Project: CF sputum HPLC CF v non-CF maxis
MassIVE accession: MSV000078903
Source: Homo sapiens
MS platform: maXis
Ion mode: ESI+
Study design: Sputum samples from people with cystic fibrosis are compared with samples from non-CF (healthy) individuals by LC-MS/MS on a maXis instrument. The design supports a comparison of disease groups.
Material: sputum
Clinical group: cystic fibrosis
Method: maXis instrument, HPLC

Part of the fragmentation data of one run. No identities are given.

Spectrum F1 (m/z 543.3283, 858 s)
major, over 50%:
129.102, 147.113, 248.161
moderate, 15 to 50%:
130.088, 145.097, 173.091, 197.129, 230.148, 249.168, 268.167, 296.163, 319.199, 320.200, 397.207
minor, up to 15%:
132.106, 136.077, 155.082, 166.088, 187.106, 212.137, 214.122, 229.120, 240.129, 243.138, 283.183, 298.170, 327.129, 525.298

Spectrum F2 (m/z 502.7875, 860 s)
major, over 50%:
118.086, 173.093, 189.122, 399.707
moderate, 15 to 50%:
101.069, 129.104, 143.119, 145.098, 185.094, 212.101, 225.119, 243.133, 290.169, 302.675, 344.194, 358.193, 358.691, 377.202, 394.714, 400.212, 408.714, 409.218, 421.227, 421.720, 435.224, 444.238, 474.231, 500.268

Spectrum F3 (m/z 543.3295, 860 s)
major, over 50%:
129.103, 147.112, 248.161
moderate, 15 to 50%:
110.071, 130.087, 145.095, 197.127, 230.151, 268.161, 296.160, 319.200, 397.207, 525.307
minor, up to 15%:
136.076, 173.093, 182.086, 185.123, 212.140, 215.134, 225.125, 240.131, 244.124, 249.164, 301.189, 369.206, 396.978, 398.217, 526.317

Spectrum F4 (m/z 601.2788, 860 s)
major, over 50%:
136.076, 292.130
moderate, 15 to 50%:
181.097, 182.079, 293.116, 420.185
minor, up to 15%:
119.050, 129.103, 137.079, 165.054, 202.083, 226.117, 240.095, 246.121, 247.107, 248.120, 257.124, 258.079, 263.134, 269.116, 275.102, 276.102, 294.120, 309.151, 310.134, 403.153, 404.152, 421.192

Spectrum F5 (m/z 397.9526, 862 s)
major, over 50%:
120.081
moderate, 15 to 50%:
110.072, 113.071
minor, up to 15%:
102.055, 103.056, 121.084, 129.103, 136.076, 155.093, 156.076, 166.085, 213.084, 215.140, 221.104, 225.099, 231.116, 239.112, 252.145, 258.124, 259.145, 263.136, 267.107, 268.112, 314.138, 336.837, 345.831, 347.146, 379.182

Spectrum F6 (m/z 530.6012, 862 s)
major, over 50%:
263.139
moderate, 15 to 50%:
120.081, 264.143
minor, up to 15%:
99.983, 110.072, 112.086, 113.072, 116.070, 129.102, 143.088, 143.121, 159.099, 194.174, 215.114, 215.137, 217.085, 225.102, 265.153, 267.107, 378.850, 393.859, 404.225, 410.210, 428.874, 462.558, 481.210, 501.151, 504.252

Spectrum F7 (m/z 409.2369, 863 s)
major, over 50%:
145.097, 173.092
moderate, 15 to 50%:
101.071, 102.055, 110.072, 118.087, 120.079, 129.102, 130.103, 132.102, 136.075, 147.111, 155.082, 166.084, 173.127, 201.121, 213.092, 215.149, 229.153, 253.113, 286.154, 294.143, 398.168
minor, up to 15%:
116.069, 146.100, 174.095, 227.100, 240.137

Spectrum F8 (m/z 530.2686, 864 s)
major, over 50%:
263.139
moderate, 15 to 50%:
264.142
minor, up to 15%:
110.072, 120.081, 166.087, 215.134, 217.136, 229.152, 239.113, 243.102, 244.130, 245.131, 267.111, 268.109, 287.137, 318.148, 321.169, 378.688, 384.861, 393.853, 394.188, 396.207, 410.207, 442.871, 469.895, 504.252, 515.249, 530.266

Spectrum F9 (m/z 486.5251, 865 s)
major, over 50%:
188.071, 203.102
moderate, 15 to 50%:
101.070, 110.071, 116.069, 132.102, 159.092, 168.067, 169.100, 183.150, 185.092, 205.096, 211.148, 213.085, 215.140, 231.099, 280.128, 325.185
minor, up to 15%:
120.080, 136.071, 140.071, 141.100, 159.075, 173.091, 183.078, 204.107, 232.100, 261.145

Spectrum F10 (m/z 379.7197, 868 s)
major, over 50%:
136.077, 159.113
moderate, 15 to 50%:
102.055, 110.071, 112.084, 129.103, 147.112, 160.114, 187.108, 226.117, 235.145, 263.140, 310.176
minor, up to 15%:
114.097, 130.049, 130.085, 131.082, 132.102, 159.089, 166.093, 215.140, 243.135, 244.128, 252.143, 260.200, 271.153, 292.164, 311.173

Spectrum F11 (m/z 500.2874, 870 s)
major, over 50%:
129.103, 240.134, 369.178
moderate, 15 to 50%:
197.128, 222.122, 243.134, 351.165
minor, up to 15%:
110.071, 115.086, 132.103, 195.112, 198.129, 212.139, 215.132, 223.110, 244.134, 258.145, 268.131, 286.137, 323.172, 333.161, 341.179, 342.181, 352.169, 370.185, 387.188, 389.239, 482.261

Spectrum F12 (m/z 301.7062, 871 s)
major, over 50%:
173.129
moderate, 15 to 50%:
115.090, 129.103, 130.087, 132.101, 147.114, 260.196
minor, up to 15%:
110.072, 112.087, 120.081, 127.049, 128.106, 143.082, 143.117, 155.082, 157.134, 174.131, 185.129, 186.139, 200.106, 201.123, 212.040, 212.102, 226.112, 228.940, 230.058, 233.059, 253.155

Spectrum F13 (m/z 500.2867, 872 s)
major, over 50%:
129.102, 240.134, 369.175
moderate, 15 to 50%:
132.101, 197.129, 222.123, 243.133, 351.169
minor, up to 15%:
110.071, 130.107, 136.076, 139.089, 155.081, 159.078, 195.113, 223.107, 241.136, 244.135, 256.130, 278.146, 286.141, 323.171, 333.151, 341.178, 370.179, 387.185, 389.245, 454.266

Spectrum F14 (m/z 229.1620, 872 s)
major, over 50%:
116.071
moderate, 15 to 50%:
100.112, 110.072, 117.071, 129.101
minor, up to 15%:
73.098, 86.097, 101.965, 116.981, 119.976, 120.080, 129.969, 130.064, 141.103, 147.031, 151.102, 154.101, 163.942, 166.062, 169.098, 173.132, 180.145, 183.114, 209.160, 212.999, 223.255, 224.172, 225.187

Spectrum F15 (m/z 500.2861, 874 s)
major, over 50%:
129.103, 240.135, 369.175
moderate, 15 to 50%:
110.072, 132.101, 187.108, 195.112, 197.128, 222.123, 228.110, 243.132, 244.134, 256.131, 273.156, 286.140, 323.163, 351.166, 370.177, 387.193
minor, up to 15%:
102.054, 126.091, 136.073, 159.079, 176.110, 245.124, 341.183, 482.251, 500.280

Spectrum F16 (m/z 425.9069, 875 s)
major, over 50%:
215.138
moderate, 15 to 50%:
110.071, 120.081, 129.102, 133.059, 136.077, 197.128, 199.107, 267.109, 354.170, 356.144, 378.145, 381.224, 396.146, 399.236
minor, up to 15%:
191.118, 201.123, 216.143, 217.081, 221.102, 228.180, 249.099, 250.082, 273.206, 331.169, 354.678, 379.145, 382.226

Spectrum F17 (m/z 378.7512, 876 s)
major, over 50%:
256.129
moderate, 15 to 50%:
110.072, 120.081, 129.102, 132.103, 181.060, 201.123, 230.152, 241.130, 258.156, 343.245, 370.253, 371.238
minor, up to 15%:
112.086, 121.041, 159.073, 185.090, 187.108, 217.083, 218.084, 223.151, 232.140, 245.077, 257.133, 261.144, 273.154, 287.144, 347.222

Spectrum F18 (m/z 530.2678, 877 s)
major, over 50%:
263.139
minor, up to 15%:
110.072, 116.073, 120.081, 129.103, 138.067, 166.085, 187.144, 217.133, 245.126, 264.142, 265.143, 267.106, 270.108, 332.148, 378.680, 393.849, 394.190, 395.202, 410.206, 433.883, 434.213, 442.870, 443.207, 496.245, 504.248, 517.747, 527.298

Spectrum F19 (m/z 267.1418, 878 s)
major, over 50%:
120.081
moderate, 15 to 50%:
103.055, 110.073, 121.084, 129.103
minor, up to 15%:
84.082, 91.054, 95.058, 112.092, 114.105, 119.985, 120.044, 130.060, 130.087, 132.099, 138.126, 138.980, 145.035, 152.101, 154.066, 163.045, 166.085, 170.056, 175.037, 180.063, 181.070, 205.029, 206.181

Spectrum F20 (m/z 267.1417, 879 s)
major, over 50%:
120.080
minor, up to 15%:
97.043, 103.053, 105.060, 106.984, 107.056, 110.072, 111.076, 113.069, 119.047, 121.084, 122.074, 125.095, 127.091, 129.104, 130.064, 130.087, 131.050, 142.812, 147.118, 149.063, 158.095, 166.089, 169.008, 194.088, 195.094, 222.021, 239.138

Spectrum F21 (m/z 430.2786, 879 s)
major, over 50%:
118.086, 129.102, 131.117, 133.060, 159.112
moderate, 15 to 50%:
101.071, 124.088, 136.075, 143.119, 155.082, 169.130, 172.106, 181.108, 182.091, 189.122, 200.103, 208.094, 209.099, 217.082, 225.125, 228.135, 229.119, 237.098, 242.148, 243.146, 299.174
minor, up to 15%:
110.071, 340.185

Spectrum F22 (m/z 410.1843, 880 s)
major, over 50%:
129.102, 229.154
moderate, 15 to 50%:
102.054, 110.075, 120.082, 136.074, 181.060, 215.051, 230.159, 235.108, 240.136, 258.139, 288.050, 314.126, 323.140
minor, up to 15%:
113.072, 148.058, 156.075, 157.043, 166.088, 184.058, 203.046, 216.136, 241.131, 247.133, 295.157, 300.136, 357.247

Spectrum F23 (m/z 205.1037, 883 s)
major, over 50%:
118.066, 132.082, 143.071, 146.060
moderate, 15 to 50%:
115.055, 117.057, 119.067, 130.064, 142.064, 144.079, 155.058, 170.061
minor, up to 15%:
89.069, 91.054, 102.045, 105.071, 116.061, 116.977, 127.052, 130.988, 133.086, 133.975, 136.950, 140.047, 142.959, 147.063, 159.094, 160.093

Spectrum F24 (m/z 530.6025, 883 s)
major, over 50%:
263.139
moderate, 15 to 50%:
120.081, 264.144
minor, up to 15%:
102.055, 110.071, 129.104, 131.121, 136.075, 166.084, 182.083, 195.073, 217.134, 218.135, 229.152, 231.112, 239.111, 249.153, 267.110, 268.118, 290.171, 299.177, 344.196, 394.197, 410.214, 433.880, 442.870, 447.203, 504.244

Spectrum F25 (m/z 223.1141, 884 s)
major, over 50%:
120.081
moderate, 15 to 50%:
103.052, 121.084
minor, up to 15%:
93.043, 97.995, 104.059, 107.050, 116.971, 119.072, 122.071, 125.028, 127.973, 129.953, 131.052, 131.962, 141.118, 156.069, 157.076, 161.904, 166.960, 180.067, 195.918, 211.160

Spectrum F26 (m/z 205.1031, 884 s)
major, over 50%:
118.066, 143.073
moderate, 15 to 50%:
115.054, 131.073, 132.081, 142.065, 144.080, 146.059
minor, up to 15%:
105.072, 107.963, 116.060, 116.141, 117.062, 117.834, 119.068, 122.058, 126.046, 130.066, 141.073, 145.080, 147.081, 155.062, 156.069, 159.973, 160.071, 160.093, 170.059, 188.070

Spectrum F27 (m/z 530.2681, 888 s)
major, over 50%:
263.139
moderate, 15 to 50%:
264.142
minor, up to 15%:
110.073, 120.080, 132.104, 147.113, 187.116, 217.083, 219.130, 225.100, 229.152, 239.113, 240.131, 243.130, 245.080, 245.130, 249.152, 264.103, 267.110, 269.155, 293.109, 317.139, 410.209, 433.887, 504.256, 504.748, 514.239, 530.260

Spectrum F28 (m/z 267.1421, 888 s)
major, over 50%:
120.081
moderate, 15 to 50%:
107.048, 110.072, 121.085
minor, up to 15%:
98.060, 98.911, 100.994, 102.047, 103.052, 112.109, 118.070, 129.102, 130.065, 131.048, 158.096, 159.097, 161.000, 166.082, 167.034, 181.080, 183.154, 186.090, 204.119, 205.052, 206.998, 207.045, 216.042, 246.099

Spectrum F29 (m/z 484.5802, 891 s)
major, over 50%:
229.156, 263.138
moderate, 15 to 50%:
120.081, 121.083, 129.104, 166.085, 187.109, 188.070, 215.140, 230.161, 240.130, 258.107, 264.138
minor, up to 15%:
110.072, 117.065, 130.050, 130.104, 187.065, 198.132, 203.112, 205.102, 214.117, 222.126, 228.135, 241.078, 278.116, 339.176, 372.223

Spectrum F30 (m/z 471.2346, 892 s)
major, over 50%:
212.103, 256.130, 273.154
moderate, 15 to 50%:
129.105, 133.059, 185.057, 203.067, 229.154, 230.147, 231.061, 257.126, 274.156, 345.106
minor, up to 15%:
110.072, 166.085, 187.104, 201.122, 204.068, 212.137, 217.076, 229.115, 244.165, 245.098, 300.091, 326.194, 327.104, 341.207, 414.225

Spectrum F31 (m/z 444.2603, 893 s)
major, over 50%:
229.154
moderate, 15 to 50%:
120.079, 173.130, 199.180, 201.124, 230.160
minor, up to 15%:
110.071, 129.102, 132.100, 136.076, 145.095, 159.089, 171.080, 188.071, 188.103, 198.091, 203.143, 213.090, 216.097, 217.084, 217.119, 226.127, 227.176, 244.167, 245.077, 249.126, 316.108, 427.213

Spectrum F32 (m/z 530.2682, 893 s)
major, over 50%:
263.139
moderate, 15 to 50%:
120.082, 264.143
minor, up to 15%:
110.072, 129.103, 130.104, 132.104, 143.119, 172.072, 187.153, 199.044, 215.100, 215.136, 217.078, 217.130, 239.119, 265.115, 267.106, 293.112, 301.111, 315.164, 350.139, 398.169, 399.212, 406.234, 410.202, 443.213, 469.885

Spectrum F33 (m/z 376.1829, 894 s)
major, over 50%:
129.102
moderate, 15 to 50%:
102.055, 110.071, 132.100, 181.060, 197.130, 217.081, 240.134
minor, up to 15%:
98.024, 120.081, 126.050, 136.041, 136.077, 140.035, 140.082, 143.045, 146.129, 148.081, 154.051, 157.062, 169.059, 172.061, 185.058, 186.124, 199.072, 219.086, 243.131, 243.169

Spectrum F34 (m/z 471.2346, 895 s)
major, over 50%:
256.128, 273.156
moderate, 15 to 50%:
129.104, 185.056, 201.123, 203.065, 212.103, 212.139, 229.158, 230.152, 231.063, 257.129, 325.186
minor, up to 15%:
143.114, 173.131, 176.102, 187.108, 188.070, 229.122, 244.128, 245.109, 255.145, 275.157, 339.130, 345.105, 355.125, 369.219, 454.194

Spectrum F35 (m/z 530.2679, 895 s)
major, over 50%:
263.139
moderate, 15 to 50%:
110.071, 120.080, 129.103, 264.142
minor, up to 15%:
119.094, 136.075, 156.101, 166.090, 203.103, 205.094, 213.088, 217.086, 217.131, 219.115, 242.157, 245.126, 267.108, 268.112, 293.113, 330.168, 341.180, 380.166, 400.175, 406.843, 410.198, 487.255, 512.236

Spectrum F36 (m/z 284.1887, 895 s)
major, over 50%:
110.071, 175.120, 223.154, 251.150
moderate, 15 to 50%:
111.073, 129.101, 138.070, 156.116, 157.131, 158.093, 178.133, 185.125, 233.139, 253.163
minor, up to 15%:
95.062, 115.086, 116.069, 120.082, 121.080, 136.074, 147.111, 176.123, 179.141, 206.127, 224.157, 229.150, 234.128, 271.173

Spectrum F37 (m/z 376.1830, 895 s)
major, over 50%:
129.102
moderate, 15 to 50%:
110.071, 132.101, 136.076, 143.044, 171.081, 181.061, 185.056, 203.065, 217.083, 219.080, 222.124, 240.132, 260.194
minor, up to 15%:
102.055, 120.083, 130.087, 139.051, 147.112, 157.063, 181.106, 195.119, 197.128, 199.072, 201.122, 215.138, 243.134, 269.103

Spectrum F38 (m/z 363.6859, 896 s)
major, over 50%:
120.081
moderate, 15 to 50%:
110.071, 118.087, 129.102, 136.078, 231.123, 326.141
minor, up to 15%:
111.076, 113.072, 119.048, 121.080, 129.068, 159.080, 166.088, 175.113, 198.066, 199.107, 208.073, 216.100, 216.143, 217.085, 218.119, 243.085, 244.167, 252.107, 257.081, 340.190, 347.174

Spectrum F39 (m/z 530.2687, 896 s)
major, over 50%:
263.139
moderate, 15 to 50%:
110.073, 120.080, 132.103, 173.091, 187.144, 201.123, 217.135, 226.116, 264.144, 267.109
minor, up to 15%:
101.071, 102.075, 185.092, 187.104, 213.084, 213.127, 215.141, 229.150, 243.128, 290.175, 300.154, 341.144, 342.153, 411.204, 414.228, 504.749, 515.239

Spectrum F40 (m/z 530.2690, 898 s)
major, over 50%:
263.139
moderate, 15 to 50%:
110.069, 120.081, 213.087, 215.141, 230.114, 264.139, 306.111, 341.143
minor, up to 15%:
101.071, 143.115, 159.074, 201.123, 205.096, 217.131, 234.109, 261.128, 270.111, 276.035, 299.174, 317.182, 398.170, 452.207, 495.242, 504.246, 513.259, 528.272, 530.262

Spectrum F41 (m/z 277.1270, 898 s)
major, over 50%:
120.081
moderate, 15 to 50%:
103.055, 129.100, 136.075
minor, up to 15%:
97.049, 102.045, 104.059, 105.035, 107.050, 110.071, 110.099, 113.072, 120.046, 121.063, 125.068, 131.079, 134.941, 138.069, 140.003, 140.995, 155.079, 156.087, 180.078, 183.146, 208.138, 239.079, 240.061, 270.017

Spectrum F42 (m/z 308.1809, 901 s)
major, over 50%:
136.076
moderate, 15 to 50%:
119.049, 129.102, 165.054, 182.082, 201.122, 202.126
minor, up to 15%:
107.050, 110.022, 112.087, 113.105, 123.045, 137.079, 141.102, 147.043, 152.145, 185.102, 191.082, 208.145, 209.089, 226.158, 243.166, 253.165, 268.179, 269.173, 285.203, 287.215, 299.706

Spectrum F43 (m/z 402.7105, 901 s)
major, over 50%:
120.081, 166.087
moderate, 15 to 50%:
129.102, 143.118, 167.086
minor, up to 15%:
110.071, 113.071, 114.054, 115.087, 130.088, 132.103, 136.075, 144.121, 145.061, 149.062, 187.107, 197.129, 200.142, 209.091, 215.135, 229.154, 230.121, 240.136, 258.144, 268.129, 290.157, 308.171, 399.279

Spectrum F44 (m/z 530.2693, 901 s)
major, over 50%:
263.139
moderate, 15 to 50%:
110.071, 120.081, 187.148, 199.179, 215.138, 264.141
minor, up to 15%:
101.071, 102.055, 132.101, 157.099, 159.089, 185.088, 185.164, 187.070, 216.094, 216.132, 226.116, 227.175, 229.156, 244.093, 283.134, 398.166, 410.205, 413.205, 417.188, 433.888, 442.876

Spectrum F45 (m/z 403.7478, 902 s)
major, over 50%:
120.081, 166.086
moderate, 15 to 50%:
114.053, 129.102, 132.102, 136.076, 143.118, 167.087, 173.127
minor, up to 15%:
102.053, 103.051, 110.073, 113.070, 115.086, 121.087, 130.086, 141.065, 147.046, 159.079, 172.073, 199.180, 200.142, 243.105, 243.185, 267.103, 277.093, 286.179, 308.170

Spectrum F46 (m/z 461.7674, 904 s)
major, over 50%:
136.075, 165.055, 182.081, 201.124, 215.136
moderate, 15 to 50%:
120.082, 129.101, 132.102, 137.079, 156.103, 166.087, 183.084, 186.122, 201.088, 202.126, 216.142, 221.094, 239.104, 242.154, 247.110, 257.160, 314.673, 315.173, 357.223, 371.217, 381.240, 404.239, 404.739

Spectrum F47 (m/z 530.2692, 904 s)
major, over 50%:
263.140
moderate, 15 to 50%:
110.072, 199.180, 215.137, 225.102, 249.159, 264.141, 267.115
minor, up to 15%:
120.080, 129.104, 132.100, 173.089, 173.125, 187.108, 187.144, 188.065, 213.087, 213.126, 229.153, 230.118, 231.105, 240.095, 249.121, 312.155, 410.221, 414.229, 514.252, 528.277

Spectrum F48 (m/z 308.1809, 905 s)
major, over 50%:
136.075, 201.123
moderate, 15 to 50%:
119.049, 123.044, 130.086, 165.054, 182.081, 187.108, 215.101
minor, up to 15%:
91.055, 107.051, 113.073, 120.081, 129.102, 139.123, 147.046, 147.112, 165.100, 166.089, 169.096, 202.121, 224.149, 226.117, 243.161, 253.164, 268.174, 287.221, 299.698

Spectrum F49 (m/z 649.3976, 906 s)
major, over 50%:
129.102, 203.101, 442.295, 606.373, 607.365
moderate, 15 to 50%:
136.079, 143.116, 157.109, 157.131, 173.127, 201.123, 203.064, 213.083, 223.104, 225.170, 226.120, 265.181, 271.181, 302.127, 364.197, 417.242, 424.271, 440.165, 441.296, 485.284, 590.370, 632.357, 633.344

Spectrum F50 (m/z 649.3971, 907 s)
major, over 50%:
606.378
moderate, 15 to 50%:
120.082, 127.091, 129.103, 146.102, 161.101, 168.064, 169.095, 188.075, 201.123, 203.102, 204.112, 225.168, 226.118, 231.099, 243.108, 245.130, 259.093, 277.083, 344.132, 409.176, 441.295, 502.309, 503.331, 589.341, 607.371, 616.331, 632.361

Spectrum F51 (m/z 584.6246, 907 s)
major, over 50%:
182.082
moderate, 15 to 50%:
136.075, 165.055, 183.083, 217.133, 426.199
minor, up to 15%:
120.081, 132.106, 166.086, 169.145, 215.139, 217.080, 218.113, 219.136, 229.152, 245.127, 249.151, 267.107, 302.117, 327.136, 329.151, 330.156, 355.164, 356.198, 401.211, 427.215, 443.200, 509.912
